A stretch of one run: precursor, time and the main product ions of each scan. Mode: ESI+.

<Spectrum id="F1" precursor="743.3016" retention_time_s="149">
<mz>55.9627 108.0426 108.0715 127.0652 138.0605 168.0642 188.0711 210.8036 227.0847 228.0852 229.0871 235.1077 318.1178 319.1212 345.1413 368.0789 403.1480 416.1555 425.1127 437.2131 451.0522 496.1127 506.2057 513.7701 521.1954 522.2079 542.6974 629.0618</mz>
<rel>15.0 11.5 15.5 27.7 15.7 11.5 25.8 11.7 20.2 31.2 12.0 12.4 100.0 31.0 12.2 13.6 13.9 11.3 18.1 12.7 11.5 11.3 12.2 18.1 15.5 28.4 13.1 15.7</rel>
</Spectrum>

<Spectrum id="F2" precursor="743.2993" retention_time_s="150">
<mz>126.0575 147.0719 168.0652 186.0720 188.0649 204.0868 205.0984 214.0981 227.0826 228.0899 255.1981 270.1458 318.1156 319.1177 335.0927 336.1330 452.1338 453.1404 455.0933 465.2037 514.2840 521.1728 521.2059 525.0875 527.2216 539.1929 539.2235 722.0035</mz>
<rel>10.2 10.8 31.0 10.4 10.9 11.5 12.7 9.5 14.5 21.0 11.8 10.0 100.0 15.8 21.5 21.1 9.7 10.2 10.9 13.3 15.8 12.7 18.5 10.0 9.9 11.3 11.1 9.3</rel>
</Spectrum>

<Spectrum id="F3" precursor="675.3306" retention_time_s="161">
<mz>99.0550 157.1049 173.0926 175.1202 188.0721 230.1114 237.7886 241.1342 244.1271 246.1334 247.0020 252.0955 266.0123 283.0923 286.1476 319.0844 332.1447 347.2312 382.2130 445.1717 472.2431 484.2388 526.2477 528.2695 531.7319 557.1910 658.3018 675.3289</mz>
<rel>6.9 11.3 7.0 6.8 9.6 9.2 8.1 7.3 17.6 7.0 7.2 7.0 7.0 7.3 9.0 7.6 14.5 6.9 7.5 7.8 10.1 7.4 7.9 10.0 6.8 6.8 10.7 100.0</rel>
</Spectrum>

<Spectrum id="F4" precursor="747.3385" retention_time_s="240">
<mz>120.0831 127.0562 129.1015 147.1147 148.1176 181.1001 211.1379 212.1360 214.1302 226.1178 226.1549 229.1542 232.0637 234.0999 244.1658 245.1681 260.0584 326.1648 329.1086 357.1124 391.2309 410.1976 428.2163 472.2072 568.3143 625.3110 652.2467 747.3372</mz>
<rel>7.1 6.9 6.4 9.1 6.7 5.5 7.0 5.6 7.1 6.6 13.1 10.5 7.8 7.1 95.0 23.6 6.0 5.9 5.6 23.1 8.2 6.1 11.7 5.6 6.6 5.8 5.6 100.0</rel>
</Spectrum>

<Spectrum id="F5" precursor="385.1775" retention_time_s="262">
<mz>112.1074 127.0876 129.1012 130.0675 135.0407 144.0810 171.1091 174.1324 175.0860 177.1014 181.0977 190.1261 203.8654 207.1425 213.1306 221.1211 221.1536 240.1024 251.1337 255.1198 256.1135 257.1421 311.1067 325.1173 340.1040 352.1380 367.1683 385.1756</mz>
<rel>12.3 13.8 12.7 12.3 12.3 12.5 14.0 22.1 13.1 14.0 13.1 12.3 12.9 14.2 15.0 12.1 12.7 15.2 12.7 17.7 26.9 14.8 12.3 12.3 14.2 19.8 20.5 100.0</rel>
</Spectrum>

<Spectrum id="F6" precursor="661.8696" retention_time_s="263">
<mz>116.0780 141.8587 163.0886 173.1280 185.0876 204.1182 227.1040 229.1558 230.1147 231.1246 245.1134 246.1154 298.1712 300.1920 345.7143 360.1845 368.1059 397.2383 417.1785 428.2059 463.2614 472.2913 496.3177 497.3150 509.0682 583.3282 584.3297 630.6039</mz>
<rel>10.7 6.9 7.7 8.5 8.5 6.1 7.6 11.6 16.2 12.7 100.0 12.8 6.2 18.3 10.9 8.7 6.2 8.0 6.4 11.5 6.2 7.0 25.0 7.2 6.4 9.3 6.1 6.5</rel>
</Spectrum>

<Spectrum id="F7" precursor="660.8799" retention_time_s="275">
<mz>86.0981 160.9453 197.1310 199.1051 227.1019 227.1506 229.1142 237.1728 245.1115 247.1288 296.1980 300.1936 310.1460 322.9809 344.1825 345.1847 369.2469 376.1900 377.2003 395.2683 396.2628 455.2677 462.6945 472.2273 492.3294 583.3264 584.3212 585.3467</mz>
<rel>14.1 12.7 14.7 16.5 27.7 11.4 16.2 11.1 22.6 11.3 20.9 11.0 11.7 11.9 100.0 11.0 11.3 14.5 11.6 29.5 13.0 11.9 12.1 13.5 18.1 23.2 14.2 11.1</rel>
</Spectrum>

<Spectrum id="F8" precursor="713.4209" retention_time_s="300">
<mz>124.1201 167.1140 176.1081 177.1093 186.1262 198.0239 217.1309 219.1597 223.1536 245.1210 249.1498 283.1090 337.2177 353.1833 353.9908 354.1591 360.1927 376.2267 385.1644 389.1894 399.2501 473.2688 474.2796 517.8336 521.1457 527.1760 551.2661 561.0030</mz>
<rel>11.0 8.5 10.7 9.1 8.6 11.0 9.7 10.0 8.9 9.7 9.1 10.2 9.6 12.0 9.7 9.9 8.6 15.6 8.8 9.1 9.7 100.0 24.4 8.6 11.3 9.4 9.1 8.6</rel>
</Spectrum>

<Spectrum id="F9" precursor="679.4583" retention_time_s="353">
<mz>136.9208 149.0121 168.0276 229.1685 261.0138 300.9831 325.8885 344.9089 359.9099 411.2110 466.2078 471.1742 474.9011 498.0632 503.1202 515.0374 516.1343 534.4676 534.8261 568.1449 588.0544 589.1365 603.2270 607.8154 625.0251 641.3218 661.5248 679.4575</mz>
<rel>11.9 10.7 11.2 11.4 13.4 10.5 12.1 11.0 13.6 13.6 10.5 11.0 13.4 11.0 11.9 16.1 10.7 14.5 11.6 14.1 12.3 10.5 10.7 13.6 13.6 12.5 11.4 100.0</rel>
</Spectrum>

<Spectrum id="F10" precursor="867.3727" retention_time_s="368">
<mz>437.1905 453.1682 454.1689 455.1655 456.1702</mz>
<rel>6.3 100.0 35.4 10.4 4.2</rel>
</Spectrum>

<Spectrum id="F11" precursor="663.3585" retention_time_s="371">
<mz>151.0073 209.1186 242.9045 252.1650 260.9881 269.9010 277.2760 297.9867 301.0417 318.2080 320.0653 340.1591 340.6689 350.1229 355.0239 357.1133 437.1936 438.1940 471.4763 494.0209 494.2816 547.1434 551.3129 563.0060 577.8331 583.2263 591.9045 663.3529</mz>
<rel>6.8 14.6 6.8 7.4 8.0 8.3 9.8 8.1 11.0 9.3 6.8 8.7 9.2 9.8 10.4 8.4 35.2 10.1 7.4 12.0 9.5 8.6 8.3 8.0 7.5 8.6 8.7 100.0</rel>
</Spectrum>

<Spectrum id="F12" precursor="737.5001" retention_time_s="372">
<mz>81.0720 82.9442 89.0601 120.0828 152.0165 214.1680 265.0633 294.8722 299.2544 313.2418 338.2737 413.3463 419.1256 437.1950 438.1930 467.1354 468.3005 490.1361 525.9264 527.2630 536.9845 563.7139 570.8301 584.2446 587.0349 698.9553 735.5597 737.5018</mz>
<rel>11.8 10.1 11.2 9.4 7.8 7.6 10.7 8.1 8.4 9.4 7.8 10.1 11.0 16.2 33.2 7.9 7.6 8.2 8.5 10.0 7.8 12.6 12.1 9.6 7.8 8.8 9.4 100.0</rel>
</Spectrum>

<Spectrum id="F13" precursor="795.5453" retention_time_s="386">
<mz>101.0994 151.0174 164.9830 175.0415 191.0017 234.1793 244.9881 281.1427 293.1613 343.2167 359.7330 407.0377 461.1314 495.0514 502.1536 531.2513 550.8094 553.6263 567.9559 589.1419 590.8029 592.1614 608.8750 629.7959 643.0756 668.9291 719.9921 795.5408</mz>
<rel>11.2 13.2 10.2 10.6 11.9 11.3 9.5 11.0 10.2 14.3 11.9 10.2 9.5 10.8 14.3 9.3 9.5 12.8 9.9 9.7 11.3 10.2 9.3 10.1 9.3 9.9 9.9 100.0</rel>
</Spectrum>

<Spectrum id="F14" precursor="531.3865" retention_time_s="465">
<mz>189.0231 202.1066 235.1597 254.8965 256.2281 257.1390 267.0379 268.8764 273.0945 274.9439 281.2090 286.1375 288.9826 289.9872 298.8692 318.8820 341.0359 344.9531 355.1324 359.9061 380.0513 403.2041 403.2560 420.7468 437.1945 505.1465 529.8495 531.3859</mz>
<rel>8.7 11.7 15.4 9.6 10.0 8.3 11.5 10.0 9.6 9.6 9.6 13.7 10.0 13.5 9.6 9.8 11.3 9.1 8.9 7.8 9.6 10.4 7.6 8.9 8.5 8.5 12.6 100.0</rel>
</Spectrum>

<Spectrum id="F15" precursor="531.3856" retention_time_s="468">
<mz>107.9643 123.1146 164.1008 194.9341 230.9720 256.9067 260.9660 269.1278 284.8481 307.1013 309.2091 343.2131 359.2167 363.2178 363.2557 380.0402 383.1468 406.9536 411.2397 413.0558 421.2450 436.9749 442.0091 443.1466 461.1871 501.7841 507.3076 531.3876</mz>
<rel>11.2 9.8 12.1 8.0 7.8 9.6 7.5 9.6 8.9 8.4 16.0 8.0 6.2 10.2 14.6 9.6 7.7 8.0 8.6 10.5 7.8 8.9 7.1 6.2 8.7 7.0 8.0 100.0</rel>
</Spectrum>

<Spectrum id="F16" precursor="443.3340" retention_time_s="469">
<mz>102.0933 131.0012 150.0647 157.0853 161.1424 162.0547 165.0673 166.8985 198.8644 204.0929 232.8944 263.2059 278.7414 299.9291 310.9524 313.0064 325.2828 340.3198 341.3321 350.9944 355.2229 373.0544 399.2428 401.2512 416.0631 440.4225 443.3340</mz>
<rel>8.8 7.1 8.3 13.1 5.9 5.9 6.1 6.1 4.6 8.8 6.2 4.9 7.7 4.4 5.1 4.7 6.9 9.5 4.4 5.8 4.4 4.2 5.5 7.8 5.0 4.6 100.0</rel>
</Spectrum>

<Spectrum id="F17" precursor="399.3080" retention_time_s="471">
<mz>115.0375 125.0233 132.1071 151.0037 153.0749 164.9397 166.0675 168.9801 172.9177 176.9906 184.0711 185.1217 186.9139 203.1426 213.0497 216.8707 225.1242 226.0887 230.2505 248.2630 248.9212 283.2600 319.1382 340.3503 367.0963 369.1980 396.3960 399.3088</mz>
<rel>17.4 12.9 13.4 9.7 14.6 12.0 14.6 9.1 11.4 16.3 12.3 14.3 13.7 18.9 17.4 13.1 16.6 12.9 11.1 16.9 12.9 12.6 15.4 16.9 9.4 10.0 10.0 100.0</rel>
</Spectrum>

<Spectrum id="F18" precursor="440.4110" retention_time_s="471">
<mz>102.0894 108.0531 125.8315 143.0167 149.1431 153.0085 153.0921 180.1891 181.1002 239.2442 255.2335 256.0567 261.1491 273.9629 283.2634 284.2680 289.0135 340.3214 355.3241 356.3216 384.3463 401.2632 413.2821 421.0289</mz>
<rel>70.1 81.8 54.5 37.7 98.7 85.7 70.1 48.0 63.6 55.8 75.3 38.9 59.7 55.8 36.4 66.2 64.9 100.0 63.6 58.4 59.7 57.1 51.9 58.4</rel>
</Spectrum>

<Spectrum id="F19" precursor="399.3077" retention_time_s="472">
<mz>108.8604 119.0872 154.9448 195.0283 219.1717 280.9826 285.0996 323.2778 346.2246 355.2124 361.3673 377.2470 396.6846 399.3075</mz>
<rel>7.4 9.1 10.0 5.9 8.5 4.9 11.0 8.5 6.8 6.1 4.5 6.2 5.5 100.0</rel>
</Spectrum>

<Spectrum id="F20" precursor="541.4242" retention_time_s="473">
<mz>84.0814 84.0942 89.0611 102.0925 117.0912 119.0308 123.1153 134.9993 140.8991 177.8431 180.9048 191.0703 252.9359 256.2620 283.2665 284.1770 295.2172 340.3191 341.3246 366.3384 371.2325 384.1900 426.1266 428.7977 484.3354 505.2542 538.3813 541.4323</mz>
<rel>12.7 9.6 14.8 19.9 8.4 9.0 19.9 17.6 9.0 12.9 10.4 10.4 9.6 26.2 43.9 13.7 8.6 100.0 25.6 19.9 8.6 13.7 10.5 9.4 9.8 9.2 9.0 17.0</rel>
</Spectrum>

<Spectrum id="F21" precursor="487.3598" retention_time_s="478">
<mz>95.0872 164.9319 190.0469 195.1034 226.9892 229.2410 236.9650 290.1399 301.9015 305.1327 344.2229 456.4478 465.1701 472.3793 484.3407 485.1803 485.2767 485.3336 485.3753 487.3650</mz>
<rel>13.0 10.6 8.9 5.1 13.3 9.9 13.1 7.0 5.5 7.8 7.2 6.8 9.0 6.3 5.1 6.1 7.7 6.3 9.5 100.0</rel>
</Spectrum>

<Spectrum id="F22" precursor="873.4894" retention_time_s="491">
<mz>121.0981 128.9547 146.1912 178.1217 183.1068 189.1163 261.1234 263.1059 297.2497 311.2582 312.2613 325.2747 341.1906 360.9180 386.8093 403.9555 412.0504 440.7437 468.0644 489.7142 537.4136 581.1309 581.3514 641.5643 669.9066 677.9778 743.0249 751.4913</mz>
<rel>8.1 9.3 8.5 7.8 9.5 11.2 12.3 10.6 7.6 100.0 24.8 16.7 8.9 10.6 12.1 10.8 11.7 9.5 9.5 9.7 8.5 8.7 8.5 9.5 7.8 7.2 8.0 11.9</rel>
</Spectrum>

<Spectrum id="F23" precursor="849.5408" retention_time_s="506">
<mz>87.0437 183.1200 186.9109 211.1589 219.2070 238.2211 260.9432 268.9580 285.2472 350.1565 353.2702 359.2352 379.2806 415.1184 416.2249 457.0252 515.1458 516.0486 519.2614 520.2616 521.2631 522.4901 577.5035 585.3647 633.9180 731.4733 759.1885 847.4792</mz>
<rel>11.0 12.2 10.4 10.2 11.4 9.2 11.6 10.4 9.8 15.2 14.6 12.2 10.8 9.2 10.4 11.0 10.0 11.2 100.0 25.0 11.2 11.0 11.4 10.4 10.8 15.2 9.6 10.2</rel>
</Spectrum>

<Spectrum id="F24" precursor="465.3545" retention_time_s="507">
<mz>84.0832 102.0932 132.1069 135.0039 184.9566 186.9408 205.1049 233.8143 245.1529 260.8566 299.0584 310.8854 311.2949 311.9659 313.2699 319.9196 322.2563 353.2657 354.2229 354.2640 368.3489 369.3533 369.3954 394.3796 408.8603 446.3827 460.5039 465.3563</mz>
<rel>14.8 14.6 8.8 10.7 8.3 9.9 10.1 15.4 11.3 11.1 11.6 9.4 24.8 9.6 12.6 10.3 8.6 12.0 8.8 10.5 34.9 17.1 13.3 9.9 10.1 8.3 10.3 100.0</rel>
</Spectrum>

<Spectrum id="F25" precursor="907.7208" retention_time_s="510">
<mz>124.0825 162.9136 175.1335 205.1192 232.7608 259.1706 273.1999 294.9065 343.1761 393.1884 395.3396 406.8571 435.3845 437.3570 452.7728 458.9228 465.2557 465.3561 465.4465 466.3560 467.3638 473.2566 536.6624 541.3190 577.2793 579.2488 865.0234 904.6098</mz>
<rel>5.0 5.7 6.6 6.3 5.2 5.9 4.8 6.3 5.1 5.6 5.4 4.7 6.5 4.5 5.0 4.6 4.6 100.0 7.1 33.5 8.0 6.1 4.7 6.2 7.2 4.7 4.9 4.9</rel>
</Spectrum>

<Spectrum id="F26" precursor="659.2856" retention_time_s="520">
<mz>87.0437 128.9546 137.1349 176.0698 184.8809 211.2051 237.9328 240.9226 275.2408 303.0144 327.0056 427.8966 454.0425 510.9133 512.3612 521.4522 522.4445 522.4614 523.4720 527.1974 537.3854 576.0092 587.3672 607.3765 638.2898 657.1658 657.2014 659.2863</mz>
<rel>12.9 11.5 10.2 9.4 8.4 10.7 10.9 12.5 10.4 9.6 12.3 12.7 12.9 9.4 11.1 17.4 8.4 8.2 9.2 8.6 8.6 11.5 8.6 11.5 9.0 8.4 8.0 100.0</rel>
</Spectrum>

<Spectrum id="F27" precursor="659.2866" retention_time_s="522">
<mz>80.9485 144.0955 150.0524 176.0660 197.1199 301.2316 308.1646 323.8500 338.0289 383.1310 393.0898 430.2439 439.2032 459.4083 478.3081 495.2706 495.3022 511.0663 521.4436 522.4903 551.3155 589.7546 598.9774 607.3834 638.3052 656.4935 657.1919 659.2870</mz>
<rel>8.0 6.4 7.6 9.6 9.7 7.4 11.7 6.6 8.3 7.2 10.7 6.6 15.9 7.3 7.6 32.3 6.4 8.0 6.9 7.0 9.0 7.4 7.6 16.7 9.3 9.6 6.4 100.0</rel>
</Spectrum>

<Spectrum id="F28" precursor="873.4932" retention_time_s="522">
<mz>87.0437 135.1194 238.1200 242.2761 247.1678 255.1571 258.9210 301.2351 307.2336 311.2564 312.2671 325.2718 340.2877 355.1777 420.8491 424.8920 496.8354 578.5408 585.1581 587.3048 679.5000 705.4348 735.6894 759.3257 759.5996 787.2742 815.8245 838.4930</mz>
<rel>8.4 11.2 8.3 7.8 7.6 7.4 8.1 11.2 7.1 100.0 13.8 8.1 10.3 10.0 9.0 7.2 7.2 9.5 8.1 8.8 7.4 10.7 7.2 10.9 9.0 7.8 8.1 7.6</rel>
</Spectrum>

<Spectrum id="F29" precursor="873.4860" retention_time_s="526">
<mz>134.0171 147.1035 158.0209 162.9009 170.9730 218.2515 221.0711 293.0591 298.2409 309.0097 311.2586 312.2628 313.2627 314.3899 324.8023 326.0862 362.9146 542.2352 550.5062 597.5333 650.7202 686.0919 733.4642 756.5401 757.1198 779.5792 797.3126 871.4531</mz>
<rel>10.3 9.8 13.2 12.5 14.8 14.8 16.1 11.2 11.0 10.5 100.0 22.6 11.9 9.8 13.0 14.3 11.6 10.1 10.1 10.3 11.2 10.5 11.0 13.6 14.1 10.1 11.9 13.6</rel>
</Spectrum>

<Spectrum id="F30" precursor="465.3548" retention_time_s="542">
<mz>64.0108 96.9238 135.1193 171.1158 175.0754 177.0696 180.9822 203.9562 206.0995 215.2573 232.0665 242.9632 311.2884 319.2264 327.8507 353.0376 353.2238 353.2611 354.2282 354.3386 385.3087 420.3308 425.3096 447.2312 462.3525 463.2980 463.4003 465.3549</mz>
<rel>3.1 4.7 5.2 5.7 4.6 4.9 4.2 4.8 4.2 6.2 3.1 3.8 4.9 5.5 4.4 7.0 9.3 4.7 5.4 3.2 4.9 4.9 3.3 4.0 4.8 3.4 5.7 100.0</rel>
</Spectrum>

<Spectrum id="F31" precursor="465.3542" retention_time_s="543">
<mz>100.9595 106.9893 128.0734 161.0161 177.1703 179.2056 185.0458 223.8046 226.0585 236.8822 238.0739 249.1154 283.2664 286.8375 320.0440 328.8560 331.1201 336.8018 337.1193 340.9663 347.1758 353.2292 401.0955 425.3304 427.8226 438.2594 463.3023 465.3526</mz>
<rel>4.8 8.3 5.7 7.6 9.5 4.2 7.1 4.9 4.3 6.2 5.4 6.0 5.7 6.0 5.7 11.0 7.5 7.1 5.2 6.4 4.8 17.3 6.2 4.5 4.9 9.1 5.6 100.0</rel>
</Spectrum>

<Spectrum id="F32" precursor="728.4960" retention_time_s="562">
<mz>113.8952 117.1084 135.0986 184.0721 244.1672 273.1834 285.8250 299.2476 371.1597 378.9169 390.2925 390.3200 420.7389 522.7266 541.4716 553.8039 558.8866 579.8995 589.5131 591.5325 684.2913 685.4354 685.5178 686.4390 686.5292 687.4449 710.6503 728.5000</mz>
<rel>7.8 11.3 8.9 15.4 11.7 10.9 7.9 8.0 8.3 9.7 7.8 10.2 7.9 7.8 8.2 8.9 7.8 9.9 22.7 20.3 8.6 100.0 9.2 41.6 10.0 32.9 9.2 19.3</rel>
</Spectrum>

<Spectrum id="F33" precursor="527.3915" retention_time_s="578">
<mz>127.0944 146.0012 162.0494 171.0951 176.9851 178.1161 184.8931 190.8999 197.0796 200.2289 234.0423 240.2627 243.1221 258.1154 272.2116 273.1537 283.2530 312.2890 314.3051 335.2894 483.3250 514.5413 523.5857 524.3319 524.3879 525.5298 525.8488 527.3932</mz>
<rel>7.3 6.0 4.9 8.5 5.2 6.3 9.7 6.0 7.3 7.0 5.8 10.7 7.2 8.5 7.9 7.9 5.5 5.7 5.5 5.5 6.9 5.2 5.5 6.6 10.9 5.1 9.3 100.0</rel>
</Spectrum>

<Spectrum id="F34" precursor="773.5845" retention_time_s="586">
<mz>108.8500 110.0750 113.0714 118.0935 131.0511 154.0798 177.0088 184.0798 195.0004 200.9552 203.1253 219.1692 251.0014 262.9830 284.8126 344.1413 381.3079 386.2420 470.7124 481.6918 509.3306 575.4890 632.5782 715.4910 732.5809 771.0377 771.4871 773.5884</mz>
<rel>18.0 11.4 14.1 11.1 13.1 12.8 11.6 13.8 15.6 14.6 23.5 14.8 12.3 13.8 10.6 10.6 11.6 13.8 11.6 14.3 10.6 15.8 10.9 11.1 12.6 14.6 11.6 100.0</rel>
</Spectrum>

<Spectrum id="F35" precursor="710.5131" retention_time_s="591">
<mz>138.1423 164.0139 165.1079 176.0721 216.1156 284.8141 413.0753 439.1923 495.2601 496.2678 499.3549 526.2954 551.3315 552.3294 565.5068 566.5479 573.4751 597.4971 599.2152 607.3887 608.3901 641.4780 663.4494 664.4537 665.4660 671.4667 687.5133 708.4643</mz>
<rel>11.8 13.8 12.0 9.6 10.3 10.9 10.1 19.9 62.0 21.9 9.4 10.6 88.0 38.9 11.3 14.0 16.0 14.3 11.3 100.0 42.6 19.5 59.4 23.9 13.8 9.8 10.9 11.1</rel>
</Spectrum>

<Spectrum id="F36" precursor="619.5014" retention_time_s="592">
<mz>90.9746 109.1034 115.0844 133.0891 137.0681 139.0788 142.9525 165.0929 184.8919 292.1277 315.2297 323.2639 363.2535 391.2928 434.7339 473.0020 505.4234 506.4127 540.0022 594.4055 601.4667 603.3745 616.5746 617.2495 617.4113 617.4800 617.8968 619.5002</mz>
<rel>19.4 13.3 14.3 15.6 55.2 13.8 16.6 13.0 14.1 15.3 17.4 16.4 28.9 17.4 14.8 15.3 29.4 13.8 16.4 15.1 13.0 13.8 21.5 15.1 33.3 22.0 55.2 100.0</rel>
</Spectrum>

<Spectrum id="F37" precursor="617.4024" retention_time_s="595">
<mz>89.0563 112.0421 115.0714 137.0730 157.0849 157.1196 159.1296 193.0482 206.1395 211.1039 278.2499 282.0797 284.8174 295.1861 332.0937 342.2814 372.3322 441.3190 497.0608 505.4413 513.1306 551.2380 556.9843 575.4698 613.5725 614.8288 615.5806 617.4072</mz>
<rel>17.0 19.7 20.8 22.8 17.0 22.1 19.0 17.3 23.9 26.6 18.3 19.4 17.3 18.0 20.8 21.1 18.0 20.4 19.0 20.4 23.9 21.1 19.0 22.8 19.0 19.7 31.8 100.0</rel>
</Spectrum>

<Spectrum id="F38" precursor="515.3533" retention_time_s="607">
<mz>155.0712 176.0636 184.1197 213.1194 238.1602 243.2862 253.1387 256.2614 257.2670 263.1577 274.2790 283.2603 284.2681 330.3362 336.8001 345.2788 381.9534 387.8032 447.3037 469.2999 470.3599 510.3077 512.4033 512.5178 513.3525 513.4128 513.5076 515.3603</mz>
<rel>9.7 9.6 5.7 7.2 8.2 9.6 5.8 12.1 6.2 6.9 6.4 13.5 7.2 5.8 7.6 6.4 6.0 5.5 7.1 6.1 8.7 7.5 6.2 8.6 7.8 100.0 14.6 41.1</rel>
</Spectrum>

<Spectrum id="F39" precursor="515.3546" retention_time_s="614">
<mz>108.0512 176.0664 177.0437 184.9110 194.9898 195.0814 202.1043 224.9813 233.9091 235.1298 256.2641 257.2640 257.3118 274.2660 283.2635 318.7906 336.8062 381.2973 446.4299 469.3111 470.3559 474.2743 483.3437 511.3954 512.5042 513.4109 513.5090 515.3568</mz>
<rel>19.9 17.8 16.1 18.8 22.6 24.0 15.4 16.1 18.8 15.8 39.7 16.4 18.2 19.5 33.2 20.9 22.6 19.2 17.8 28.4 16.1 15.8 23.3 15.8 26.7 35.3 17.5 100.0</rel>
</Spectrum>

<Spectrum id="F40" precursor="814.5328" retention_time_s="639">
<mz>69.9378 87.0435 101.0954 145.0823 200.1205 200.2148 200.9243 201.1300 203.1272 203.1622 216.1274 229.1358 258.1620 287.1879 287.6865 299.7256 301.1591 312.9533 316.2041 475.2825 561.3639 707.4688 746.9633 748.4776 797.4526 812.0377 812.5002 814.5323</mz>
<rel>17.4 31.0 21.3 20.8 24.9 16.7 16.7 16.9 17.7 14.1 14.6 28.0 14.6 15.4 15.4 18.2 18.2 14.9 14.9 14.1 15.9 14.4 16.1 31.0 15.6 25.9 14.9 100.0</rel>
</Spectrum>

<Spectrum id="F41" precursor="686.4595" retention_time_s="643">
<mz>99.0829 117.0913 145.0855 161.0213 164.0081 175.1363 189.0753 203.1370 206.1399 215.1644 280.2603 289.9944 305.8729 339.2910 353.1429 400.2285 436.9625 523.4818 546.9954 547.4744 549.4891 563.4739 582.6992 627.5583 645.3693 648.3699 667.0439 683.9540</mz>
<rel>42.9 35.2 32.4 30.2 29.1 33.0 31.9 28.6 35.2 27.5 30.2 31.3 37.4 31.9 29.1 30.2 30.2 45.1 31.3 28.0 100.0 28.0 34.6 27.5 28.0 34.1 39.6 30.2</rel>
</Spectrum>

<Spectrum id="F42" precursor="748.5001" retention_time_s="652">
<mz>107.9643 117.0934 132.1002 157.1224 164.0167 174.0541 175.1310 176.9932 211.0927 226.9531 255.1572 286.8209 304.0191 307.2547 356.2240 395.3201 428.2350 430.2854 547.0046 659.4158 663.4649 675.3923 679.4901 688.4948 692.5118 709.3748 744.5375 748.4920</mz>
<rel>21.2 17.6 16.7 18.5 17.6 20.0 16.1 18.2 14.6 14.3 15.8 14.0 22.7 15.2 17.6 17.9 18.2 22.1 14.6 15.8 16.4 16.1 14.3 15.5 14.6 14.3 15.2 100.0</rel>
</Spectrum>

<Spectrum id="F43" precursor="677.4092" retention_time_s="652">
<mz>101.0755 107.9684 149.1285 176.0662 182.8970 184.8946 213.0119 316.1126 369.3928 370.9877 375.2153 410.2446 413.1407 423.8808 442.3018 569.4210 605.3741 607.3997 608.3897 613.4062 631.4099 633.4183 641.5016 642.4841 661.4235 674.9481 675.5123 677.4127</mz>
<rel>10.2 11.6 10.6 14.6 12.6 11.2 11.8 9.6 16.2 9.8 11.8 10.0 10.6 10.4 10.6 9.8 13.2 14.0 9.6 10.6 15.8 9.8 14.2 10.8 10.8 10.2 15.0 100.0</rel>
</Spectrum>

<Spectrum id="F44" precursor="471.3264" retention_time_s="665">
<mz>90.9763 150.0570 163.1088 163.1469 175.0412 179.8820 184.8875 242.8455 246.1341 256.2916 269.0295 278.1869 291.1222 296.9237 303.0973 329.1802 330.1837 336.9949 427.2591 427.3067 429.1225 431.2624 431.3739 453.0557 456.5107 469.3398 469.3870 471.3279</mz>
<rel>12.7 12.5 12.0 12.3 9.5 7.5 11.1 8.9 11.8 9.1 7.0 7.7 7.3 11.1 10.2 8.9 13.9 10.0 10.2 10.5 9.8 10.9 9.5 7.7 11.4 8.0 26.6 100.0</rel>
</Spectrum>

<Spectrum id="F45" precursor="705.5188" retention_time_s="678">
<mz>87.0641 200.1149 203.1281 215.1407 223.1062 229.1400 230.1416 247.1020 301.1728 332.8623 380.7531 432.0970 501.3115 521.8631 543.3973 551.3702 563.5034 564.5042 565.5010 621.4173 641.4850 645.3712 646.3654 647.3492 663.4490 669.5096 703.4118 703.4881</mz>
<rel>12.1 14.3 14.1 14.1 14.1 15.8 15.3 12.8 12.5 11.5 15.3 11.7 12.8 14.9 13.4 13.0 100.0 35.8 24.5 12.8 14.0 13.8 18.7 12.3 14.0 12.5 58.1 16.0</rel>
</Spectrum>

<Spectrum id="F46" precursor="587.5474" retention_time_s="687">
<mz>90.9765 146.9854 158.9444 162.9924 184.8919 209.0758 216.9247 226.9473 250.1176 250.9231 272.9898 283.2600 291.2279 298.9865 314.8697 354.9719 365.9393 389.3038 405.9597 418.9918 427.1736 441.2572 502.0914 519.2875 520.2982 552.5513 585.3702 587.5443</mz>
<rel>5.8 8.5 9.0 7.5 8.7 9.0 12.5 5.7 6.6 5.5 6.3 6.3 7.0 5.6 6.2 6.6 6.9 5.5 5.7 5.8 5.6 5.8 6.2 5.8 6.6 6.2 6.5 100.0</rel>
</Spectrum>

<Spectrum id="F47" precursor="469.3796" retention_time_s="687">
<mz>104.9737 175.0337 176.0714 202.1239 203.0888 233.9909 239.1796 242.9575 244.8420 272.9701 284.8448 285.1535 287.1758 299.0518 303.3263 311.0961 391.2871 407.2906 427.2928 467.2606 467.4024 467.4411 469.3768</mz>
<rel>60.0 57.1 54.3 37.1 49.5 48.6 64.7 42.8 41.9 33.3 58.1 26.7 100.0 28.6 22.9 49.5 32.4 38.1 27.6 53.3 41.9 46.7 43.8</rel>
</Spectrum>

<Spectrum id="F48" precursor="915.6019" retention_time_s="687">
<mz>157.1251 175.0389 176.0688 185.1325 203.1284 208.9120 216.9204 226.9743 243.9407 299.2561 322.1603 327.3008 336.0110 430.9000 435.2852 552.5326 553.5284 572.9177 641.0005 646.9380 651.0350 700.4336 714.5035 733.5132 749.5035 756.4804 857.5838 915.5976</mz>
<rel>10.4 12.7 11.3 17.6 11.8 14.4 10.7 11.1 12.7 19.0 9.7 12.7 10.2 9.7 9.7 10.4 10.2 9.7 9.7 11.6 11.3 12.5 10.0 13.0 12.3 15.3 13.9 100.0</rel>
</Spectrum>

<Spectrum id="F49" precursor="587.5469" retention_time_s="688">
<mz>87.0474 111.1204 120.0110 122.0976 135.0016 148.9294 175.0335 176.0615 194.9783 203.1339 216.9283 217.0842 226.9411 226.9681 254.9983 292.8447 332.9676 339.2030 369.9160 459.0121 460.3333 483.3689 501.4319 509.3016 531.3782 547.4691 562.3649 587.5468</mz>
<rel>8.0 7.1 7.6 9.0 11.8 6.7 12.8 8.0 6.1 6.1 5.7 5.7 7.2 6.8 5.1 8.0 6.0 5.8 5.1 7.2 6.2 6.2 6.6 6.1 6.2 6.0 7.2 100.0</rel>
</Spectrum>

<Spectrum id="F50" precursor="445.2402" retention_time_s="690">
<mz>140.0699 144.0933 151.0746 175.0338 176.0708 177.0462 183.0638 184.8866 184.9812 203.0634 222.9701 223.0918 311.0016 313.1473 314.9863 341.1394 341.1798 341.2155 341.2451 353.2385 392.9524 399.2377 400.2372 443.2914 443.3304 445.2411</mz>
<rel>12.8 13.9 5.4 20.4 11.9 17.5 8.5 13.7 14.6 10.5 13.0 12.6 11.9 8.5 8.1 7.2 11.7 9.4 26.0 17.7 9.9 20.0 16.8 12.1 7.6 100.0</rel>
</Spectrum>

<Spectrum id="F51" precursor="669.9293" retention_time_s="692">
<mz>87.0448 157.1151 203.1397 207.1314 226.9496 278.9472 294.9578 298.0008 319.2092 336.9262 364.9437 366.9744 379.1765 383.0028 389.8334 395.9646 465.2859 476.4017 476.9356 512.9514 513.2711 525.4666 571.4689 613.8395 629.3721 630.3778 631.3799 669.9193</mz>
<rel>5.3 5.3 5.3 4.3 10.3 5.0 7.3 6.0 4.4 4.7 4.7 5.2 4.7 4.5 5.1 5.4 5.5 4.9 4.6 4.7 4.4 4.6 8.4 4.5 100.0 41.4 20.9 5.0</rel>
</Spectrum>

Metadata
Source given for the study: Homo sapiens
MS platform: maXis
Preparation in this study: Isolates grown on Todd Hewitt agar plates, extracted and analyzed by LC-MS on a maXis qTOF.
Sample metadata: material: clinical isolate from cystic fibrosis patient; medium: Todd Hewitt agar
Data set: CF Strains Todd Hewitt Agar
